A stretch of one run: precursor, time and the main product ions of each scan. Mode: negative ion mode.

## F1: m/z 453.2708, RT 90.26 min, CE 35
407.3412 100
435.2829 6
355.3278 1
175.0498 1

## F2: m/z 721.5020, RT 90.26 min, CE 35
255.3051 100
703.5495 11
391.2150 11
483.2932 10
465.3762 9
677.5264 7
329.3738 6
651.3205 5
593.1042 5
685.5004 4
702.5740 3
650.1396 3
656.7868 3
301.2424 3
675.3307 2
435.2769 2
487.1937 2
625.6462 2
530.6713 2
638.9828 2
606.3612 1
429.6980 1

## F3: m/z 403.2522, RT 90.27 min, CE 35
385.1995 100
387.3658 36
339.3358 19
359.0013 17
357.0180 15
388.1939 6
373.2444 4
367.2310 4
315.2946 4
347.0549 3
219.0062 2
328.1668 2
341.1178 2
325.3010 2
271.0592 2
332.0215 1
276.9603 1
335.0465 1
263.0195 1

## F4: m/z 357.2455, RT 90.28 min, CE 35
339.3125 100
341.3752 19
323.2479 11
285.2521 9
271.2019 9
229.1075 7
255.1105 6
299.0741 6
297.3683 5
243.2850 5
257.1927 5
215.2322 4
283.3306 4
313.2814 4
315.2501 4
199.0682 3
185.1157 3
171.0332 2
321.3463 2
201.0887 2
273.1766 2
269.2320 2

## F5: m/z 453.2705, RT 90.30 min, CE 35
407.4151 100
435.1801 4
409.2363 2
175.0799 2

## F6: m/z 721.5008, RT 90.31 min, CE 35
255.3099 100
391.2899 26
465.1295 15
483.3845 13
329.3281 7
661.2318 7
703.1824 5
677.3624 5
637.1393 3
675.2599 3
685.4209 3
687.0001 2
689.8111 2
273.3254 2
494.6625 2
450.3943 2
563.2647 2
653.4825 2
295.3255 1
697.8389 1
605.6461 1
336.3080 1

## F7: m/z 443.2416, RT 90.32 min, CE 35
425.2558 100
399.3659 98
387.3066 88
397.2818 88
293.0289 78
407.4809 50
324.1248 48
242.9689 37
259.0865 30
201.0478 27
374.0517 26
370.6952 25
223.2404 24
225.0874 24
365.1521 24
297.6768 22
317.2624 18
381.4073 18
335.1417 17
311.2512 17
359.3931 15
183.1900 15

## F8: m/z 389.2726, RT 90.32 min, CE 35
371.3294 100
373.3627 16
372.3203 14
343.1588 9
345.2158 4
134.8265 1
327.2631 1

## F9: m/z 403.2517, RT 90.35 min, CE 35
385.3486 100
357.1554 61
387.3311 57
339.1781 47
359.3116 44
149.0132 21
323.0708 13
361.2251 9
366.9272 9
367.6729 7
349.2048 7
380.8206 7
375.3389 7
371.1816 6
315.1735 6
201.1702 4
299.3256 4
163.0380 4
369.7835 3
290.2336 3
247.0306 3
335.1957 2

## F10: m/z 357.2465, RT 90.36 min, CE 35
339.3062 100
341.2618 12
297.2990 6
285.3480 6
229.0767 5
323.3136 5
255.1404 5
201.1335 5
321.2848 4
299.2912 4
311.3746 4
243.1808 4
313.2398 4
271.3234 4
241.1901 3
187.1554 3
295.6893 3
273.2612 3
185.0468 2
227.1068 2
257.2546 2
143.0870 2

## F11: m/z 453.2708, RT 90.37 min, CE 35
408.4887 100
407.7769 21
436.0762 8
200.8051 2
386.2499 1
436.9104 1
440.2537 1

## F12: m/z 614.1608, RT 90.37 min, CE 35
571.8210 100
584.3036 86
569.4352 83
531.4386 71
586.1335 64
568.4161 63
570.3087 62
526.2446 57
479.2891 56
451.4169 52
467.8110 50
362.1376 49
466.4689 49
596.7798 43
437.3154 31
283.2037 26
397.3417 25
244.7672 24
595.6992 24
428.2338 23
595.0681 22
426.9965 22

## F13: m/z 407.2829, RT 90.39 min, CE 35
389.3267 100
343.3336 8
360.9914 1

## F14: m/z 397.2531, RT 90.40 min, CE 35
343.3385 100
379.1157 88
325.3892 47
370.3068 25
355.1469 25
351.0945 21
186.1842 18
377.1837 17
323.1223 15
293.6767 12
391.3344 12
312.1122 10
361.4056 10
335.1335 10
254.0659 8
332.9080 8
298.9101 8
331.1804 7
250.9864 6
282.8586 6
145.0071 5
265.1917 4

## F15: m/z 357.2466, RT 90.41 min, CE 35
341.2998 100
343.1323 4
315.0106 1
341.9605 1

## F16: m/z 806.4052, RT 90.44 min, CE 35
762.5089 100
759.5608 92
760.7222 61
728.4418 28
788.4553 26
787.4879 18
754.5927 17
784.1175 15
489.2856 14
540.8182 11
669.0533 11
783.0560 11
746.5246 9
774.1055 9
424.1880 8
703.7950 8
306.1240 8
770.3318 8
710.7231 7
618.5361 7
697.7382 7
726.0049 7

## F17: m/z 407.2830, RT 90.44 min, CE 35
389.3556 100
343.3022 7
329.3545 1

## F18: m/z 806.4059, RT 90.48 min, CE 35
762.3388 100
759.6224 83
788.0909 46
728.4223 40
760.5986 29
692.4656 24
677.5292 24
685.2658 18
789.0335 17
648.4012 17
656.6556 13
306.3575 12
499.5576 10
701.5198 10
644.5307 9
754.3171 8
744.3175 8
560.2005 7
609.2144 7
533.3145 7
384.3123 7
631.4980 5

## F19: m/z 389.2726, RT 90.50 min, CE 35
371.2856 100
372.3437 15
373.3274 12
343.0348 3
345.1895 3
353.1535 2
343.7245 1
227.2310 1

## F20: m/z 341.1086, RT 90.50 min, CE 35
323.2677 100
178.9351 36
297.2939 21
322.3100 18
324.7131 14
160.9901 10
142.9770 8
295.1320 7
112.9946 7
118.9384 6
207.0488 5
269.1987 5
199.0300 4
185.1247 3
281.0771 3
305.3475 3
298.0560 2
257.2298 2
313.0491 2
255.7610 2
100.9751 2
296.3059 2

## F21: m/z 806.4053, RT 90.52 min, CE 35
762.3856 100
759.7530 56
788.2592 44
758.9963 29
754.6699 26
728.5386 22
306.1425 12
710.6694 12
760.6960 11
692.7114 10
675.5082 10
742.6323 10
510.4581 10
744.2928 9
533.4570 8
685.7153 7
444.4740 6
646.6624 5
666.3322 5
633.9887 4
776.3810 4
770.6241 4

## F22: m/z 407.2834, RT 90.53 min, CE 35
389.3780 100
329.3839 3
361.0452 2

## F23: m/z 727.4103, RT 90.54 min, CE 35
681.1366 100
709.4265 16
435.0911 14
691.4588 11
527.2450 8
631.5405 8
643.0610 7
698.6611 6
696.1583 6
669.7106 6
681.7788 5
397.1257 5
666.6034 5
501.1962 5
292.9926 5
641.4776 5
591.5248 5
557.7549 4
578.4947 4
452.4584 4
663.3940 4
551.3640 4

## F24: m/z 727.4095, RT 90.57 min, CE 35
681.3132 100
397.1194 11
682.7944 9
662.9025 9
683.7665 9
718.5616 6
712.2355 6
596.6462 5
629.7839 5
576.6987 4
600.1880 4
533.5947 4
708.8162 3
275.0110 3
682.1577 3
571.5921 3
515.3832 3
643.4061 2
551.3731 2
417.2487 2
378.0718 2
457.5308 2

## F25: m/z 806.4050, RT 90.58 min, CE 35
763.5596 100
761.0522 40
762.2903 37
789.5265 35
788.5052 29
773.3868 23
668.2067 16
771.7225 16
690.4028 14
754.6125 14
565.4595 13
520.5278 11
755.6611 11
550.6983 10
638.6700 10
654.8748 10
697.8297 9
644.5184 9
693.3245 9
542.6459 9
479.5458 8
645.7707 8

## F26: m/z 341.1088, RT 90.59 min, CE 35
323.3844 100
179.0482 31
325.2380 25
279.2430 23
322.3666 23
297.2789 17
113.0589 13
257.1335 9
143.0265 8
160.9792 7
295.2660 6
285.1161 6
198.9784 5
118.9913 5
182.9413 4
255.0730 4
272.7291 4
311.2766 4
286.9863 3
307.1121 3
207.0559 3
298.2103 3

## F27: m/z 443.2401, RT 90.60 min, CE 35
387.3372 100
425.5104 95
399.2605 66
293.0944 45
359.3682 31
355.3129 17
401.0661 17
424.2813 16
255.1440 15
232.9629 15
397.3673 13
327.3874 12
406.2340 11
277.0763 10
288.3262 10
171.9584 10
201.0365 9
389.4189 9
303.2338 9
311.7114 9
351.2848 8
374.3837 7

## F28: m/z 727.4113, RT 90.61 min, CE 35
681.3242 100
624.8069 12
397.3276 8
541.4542 8
709.4191 7
574.3980 7
708.6268 7
475.2114 6
643.1525 6
583.3198 5
663.3224 5
691.4753 5
488.4722 5
655.2598 4
554.4547 4
683.2662 4
564.1495 4
447.3824 4
536.8808 3
380.7875 3
340.3691 3
667.3497 3

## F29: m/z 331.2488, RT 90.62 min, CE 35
313.2274 100
285.0743 33
253.3129 18
181.0373 6
271.1614 6
268.2574 5
269.2159 5
303.0782 5
304.2147 5
295.2847 5
313.9826 5
275.0438 5
316.1101 4
261.3256 4
217.1276 3
257.0321 2
287.2272 2
162.9633 1
153.0459 1

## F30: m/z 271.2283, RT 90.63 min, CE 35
253.2007 100
225.1668 93
226.9942 12
211.0580 8
227.8978 8
155.1542 6
197.2289 4
141.1651 3
255.1722 3
157.8241 3
199.1972 3
215.1138 3
155.9635 2
145.8985 2
121.0468 2
167.0069 2
175.1261 2
183.9454 1
187.2252 1
203.0923 1

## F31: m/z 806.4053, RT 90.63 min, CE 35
788.4102 100
763.2551 65
789.4213 63
663.3467 38
755.6014 38
692.6474 32
729.2670 32
762.2150 29
772.4039 23
610.4461 22
754.4820 20
736.8118 19
761.3738 16
592.5910 15
745.2958 15
711.4274 12
760.5336 12
771.4958 11
643.6140 11
773.5231 10
646.6710 10
481.0286 10

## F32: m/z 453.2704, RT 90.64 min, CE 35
407.8757 100
436.1779 21
410.1631 9
419.4370 5
426.3718 4
420.3536 4
382.7158 3
176.1139 3
328.3248 3
396.1813 2
174.9470 2
386.1871 2
200.9639 2
418.0190 1
424.2874 1
330.3521 1
400.4424 1
394.1413 1
169.1325 1
235.0469 1

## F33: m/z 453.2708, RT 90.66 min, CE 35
407.3773 100
435.0760 4
421.3631 3
420.3952 3
174.9828 1
283.1930 1
392.3122 1
385.1607 1

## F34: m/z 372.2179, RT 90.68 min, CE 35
328.3517 100
285.2744 29
354.1812 10
354.9762 2
284.1863 2
367.3221 2
245.2586 1
194.9976 1
340.3822 1

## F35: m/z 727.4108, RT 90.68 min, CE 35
682.2241 100
681.4314 78
710.9434 34
709.7404 32
529.4700 28
693.5886 28
713.8967 24
659.2742 19
527.9952 19
415.1994 17
465.4670 16
486.2902 16
692.2354 16
623.8974 15
223.1903 13
504.1953 13
631.2504 12
284.2819 12
311.1499 10
300.1447 10
359.2063 10
712.4371 9

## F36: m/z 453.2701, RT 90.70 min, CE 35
407.3511 100
435.0645 6
420.4218 3
421.5137 2
409.3170 1
174.9899 1

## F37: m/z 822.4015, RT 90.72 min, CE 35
778.4752 100
744.4897 74
804.4005 49
726.3925 47
624.0408 16
786.3760 11
664.3519 11
708.5241 9
600.4871 9
775.5733 9
759.7640 7
788.7499 7
760.6376 6
667.2289 6
657.7082 6
492.2889 5
762.6381 5
646.1730 5
803.0468 5
518.2314 5
682.4917 4
733.6966 4

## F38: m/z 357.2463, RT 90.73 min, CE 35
339.2892 100
341.3623 13
285.2704 13
299.2885 11
313.0549 8
271.2718 7
297.2709 6
214.9815 6
201.1225 5
323.2326 5
257.2851 5
311.1000 5
243.2533 4
315.3433 4
229.1361 4
171.2201 4
187.1443 3
273.2684 3
263.1660 3
245.2943 3
287.2307 2
283.2852 2

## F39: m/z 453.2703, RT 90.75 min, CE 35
407.3609 100
435.0707 5
420.2564 4
421.3424 2
392.3208 1

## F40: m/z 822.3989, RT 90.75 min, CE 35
778.4365 100
744.4564 80
804.4595 39
726.5467 27
760.5720 26
770.4559 8
484.4042 7
600.4659 6
475.5158 5
708.6376 5
803.4246 5
788.1522 5
498.1459 4
690.3936 4
788.8295 4
620.6608 3
516.2748 3
582.7839 3
619.5428 3
643.6332 3
664.1921 3
556.5392 3

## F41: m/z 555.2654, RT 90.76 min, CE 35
277.1354 100
519.0729 15
537.5336 9
217.0156 7
511.3561 7
467.3422 4
458.0915 4
541.8850 3
355.6854 3
508.0964 3
294.7917 3
508.8316 2
527.3782 2
357.4304 2
470.8687 2
417.8033 2
491.0289 2
457.2989 2
439.1841 1
528.1886 1
387.0834 1
493.5759 1

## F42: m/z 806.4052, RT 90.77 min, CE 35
763.5233 100
755.4728 76
754.3541 64
762.7197 61
789.5003 52
710.5004 48
729.5107 48
788.5092 46
693.4368 33
761.8105 30
737.4647 30
728.3516 28
692.6780 26
644.6542 26
524.7541 24
736.3591 21
611.3681 21
773.3699 19
628.5917 19
610.3539 19
719.8234 18
711.4552 16

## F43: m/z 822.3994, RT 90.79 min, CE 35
778.4345 100
744.4082 63
804.3539 28
726.4395 27
760.4225 12
708.3916 11
484.3745 6
618.4409 5
770.5644 4
600.5750 3
646.5752 3
498.5520 3
657.6431 3
680.4252 2
775.5693 2
747.2429 2
532.8849 2
669.3084 2
534.6985 2
690.3515 2
786.7778 2
788.7070 2

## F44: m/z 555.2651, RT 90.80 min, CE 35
277.1581 100
537.3769 15
519.3362 10
509.3433 9
538.2344 4
527.3380 3
511.4018 3
355.0855 3
510.6224 3
494.4863 2
284.8136 2
479.2850 2
363.3685 2
475.3230 2
441.0247 2
357.2012 2
403.2975 1
304.8340 1
471.1496 1
483.1127 1
401.1310 1
217.0419 1

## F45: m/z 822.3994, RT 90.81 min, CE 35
778.3620 100
779.5413 96
745.5211 86
744.4384 81
726.4236 51
727.5352 47
805.3561 43
804.3126 24
761.4790 19
760.4319 12
770.3275 11
534.6066 10
709.5344 10
484.3474 9
708.5345 8
787.4884 8
704.5876 8
644.0450 7
670.2318 7
651.3488 6
608.3638 5
559.4261 5

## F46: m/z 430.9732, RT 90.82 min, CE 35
281.0699 100
169.0754 81
413.2293 77
412.3610 43
269.1694 43
385.3111 40
339.3702 32
399.3718 24
384.1782 23
387.3383 21
394.3023 20
152.9314 20
342.3570 19
242.7458 15
298.2245 14
335.3192 13
340.7719 11
295.1077 10
360.0750 8
169.9964 7
397.3465 7
359.4257 7

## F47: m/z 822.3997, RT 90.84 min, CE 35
779.4439 100
745.4706 78
778.4134 77
744.4481 69
726.4747 34
727.5536 33
804.5275 31
805.4831 29
761.2433 15
760.3668 15
770.3771 10
771.5186 9
534.4981 9
709.3243 7
658.6592 7
787.8758 6
708.2855 5
502.0622 5
518.4950 5
789.6267 5
517.7384 5
484.2576 4

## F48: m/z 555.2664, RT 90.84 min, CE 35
277.2372 100
519.1815 19
509.1028 9
217.2396 6
343.3937 6
536.9796 4
475.5323 4
532.3373 4
473.3961 3
285.0020 2
491.7549 2
254.8777 2
487.0130 2
299.9462 2
482.1929 2
387.4454 2
307.8812 2
466.9272 2
389.2441 1
401.0494 1
372.4487 1
383.2432 1

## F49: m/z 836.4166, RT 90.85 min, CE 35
790.6103 100
818.3053 31
795.4515 24
775.4662 21
755.4764 16
404.2150 14
797.4164 13
542.4859 11
792.5735 10
331.2463 10
570.7196 10
800.1093 10
758.5702 9
600.5989 8
774.2935 8
807.9796 8
565.3499 8
586.0246 7
691.6347 7
654.3808 7
602.6234 6
697.5412 6

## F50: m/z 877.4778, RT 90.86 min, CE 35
831.1689 100
813.1874 50
858.7675 24
859.9647 21
695.7785 17
858.0485 15
833.4265 14
779.5794 13
701.3542 12
610.3315 12
500.5911 10
545.4023 10
531.4495 9
322.2225 8
841.5155 7
815.4801 6
586.4683 5
801.4026 5
517.4495 5
634.2030 5
816.3611 5
563.4733 3

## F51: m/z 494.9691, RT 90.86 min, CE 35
431.1557 100
255.2407 21
256.2269 5
476.3595 4
451.4341 4
458.2013 3
450.4035 3
456.3279 2
448.4394 2
432.4146 2
477.4248 1
480.5320 1
449.4361 1
459.4054 1

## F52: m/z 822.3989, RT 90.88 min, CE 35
778.3685 100
779.4973 76
744.4426 75
745.4001 64
726.4925 38
804.4149 31
805.3713 24
727.5318 23
760.3896 22
761.3883 10
770.3607 8
670.5026 7
708.3615 6
789.3069 5
683.5895 5
743.5862 5
535.4144 5
534.5117 5
600.4268 5
682.5844 5
644.2385 4
516.4194 4

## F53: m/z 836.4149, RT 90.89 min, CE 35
790.5162 100
759.3846 13
829.2891 8
818.5157 7
776.2084 7
808.8494 7
529.2264 6
798.5867 6
632.2498 6
671.2338 5
460.0523 5
774.5510 4
800.8864 4
707.4216 4
533.5726 4
592.3656 4
662.2836 3
817.1870 3
645.9412 3
724.7051 2
732.9605 2
464.6757 2

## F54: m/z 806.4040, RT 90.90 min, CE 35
788.4974 100
762.3570 81
754.4965 56
728.5795 46
772.3939 28
710.3942 24
759.4458 23
736.5268 22
744.4485 22
692.3685 22
662.2399 17
787.6287 11
742.9914 11
644.5325 10
628.7402 10
623.4899 9
646.8210 9
524.5369 9
391.6837 8
731.5443 8
667.0608 8
766.5307 7

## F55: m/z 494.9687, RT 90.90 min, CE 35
431.1054 100
255.2842 23
476.6753 4
256.2952 3
458.3511 2
456.3781 1
477.4926 1

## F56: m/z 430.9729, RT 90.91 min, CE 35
281.0408 100
169.0145 91
413.2607 61
298.2644 33
153.0789 30
385.3083 29
398.3133 25
387.3211 21
369.2321 17
368.0761 16
384.1486 12
386.4029 11
279.0767 11
339.3091 11
233.9144 9
415.3799 9
367.3250 9
411.4673 9
300.0353 8
381.4208 8
340.3005 8
254.2953 7

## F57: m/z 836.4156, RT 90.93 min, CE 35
790.6016 100
818.4902 56
817.8505 33
789.6776 30
792.6506 20
803.2834 18
800.6452 16
736.4076 16
405.0640 16
523.2394 15
589.4570 14
359.2053 12
447.2781 12
774.5098 11
638.5309 10
729.8109 9
505.2766 8
421.4230 7
574.3038 7
761.5400 7
610.2773 6
671.5655 6

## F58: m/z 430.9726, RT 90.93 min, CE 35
281.0015 100
169.0125 56
413.2748 38
412.3172 30
231.0748 20
386.2275 19
298.3214 18
259.0964 11
359.2740 10
277.0409 9
269.1593 9
416.0719 8
400.3339 8
371.1520 8
411.2398 6
311.3351 6
387.4618 6
153.0226 6
398.9843 6
397.7963 5
403.4597 5
384.1421 5

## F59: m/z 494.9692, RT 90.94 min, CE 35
431.0515 100
477.3635 4
238.0984 2
458.3410 2
456.3200 2
479.1655 1
476.4227 1
448.4738 1
450.5281 1

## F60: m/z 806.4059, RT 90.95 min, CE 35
788.3592 100
762.4166 86
728.4145 73
772.4523 46
759.4590 36
635.5232 31
710.4615 19
692.5560 19
754.5812 18
760.5641 18
736.2789 14
662.5237 12
719.6539 11
731.1750 10
644.1705 10
505.4553 9
504.4852 9
628.9173 9
636.2350 9
778.1469 9
661.6188 8
678.3902 8

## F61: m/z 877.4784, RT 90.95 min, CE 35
859.0743 100
813.1326 94
516.6719 66
831.4345 62
842.0585 56
741.6932 48
833.5450 47
665.8925 37
486.8469 35
547.4753 33
531.2510 33
687.5354 32
723.7737 29
743.7900 27
860.6588 25
815.6387 23
623.6866 23
420.7899 22
816.3679 18
592.8043 17
668.1322 14
748.0574 14

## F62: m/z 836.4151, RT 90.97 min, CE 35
790.6426 100
791.7245 76
819.1854 40
506.1609 33
562.4249 30
775.4745 26
415.4056 22
663.4284 19
580.2200 18
800.4677 18
610.2991 17
799.3211 17
582.5455 16
731.3903 15
494.5753 13
753.9300 13
793.5301 13
689.3666 13
792.7802 12
776.5674 11
725.7680 9
557.4336 7

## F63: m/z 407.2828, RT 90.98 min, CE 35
389.4227 100
343.3292 7
329.3522 2
360.9240 2

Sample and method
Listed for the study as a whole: Petroselinum crispum, blank sample
Instrument: LTQ-FT (Thermo Fisher Scientific)
This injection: tissue: root; cultivar: Paramount; organism: Petroselinum crispum; treatment: cultivation shelf grown
Dataset: LC-MS analysis of parsley
Repository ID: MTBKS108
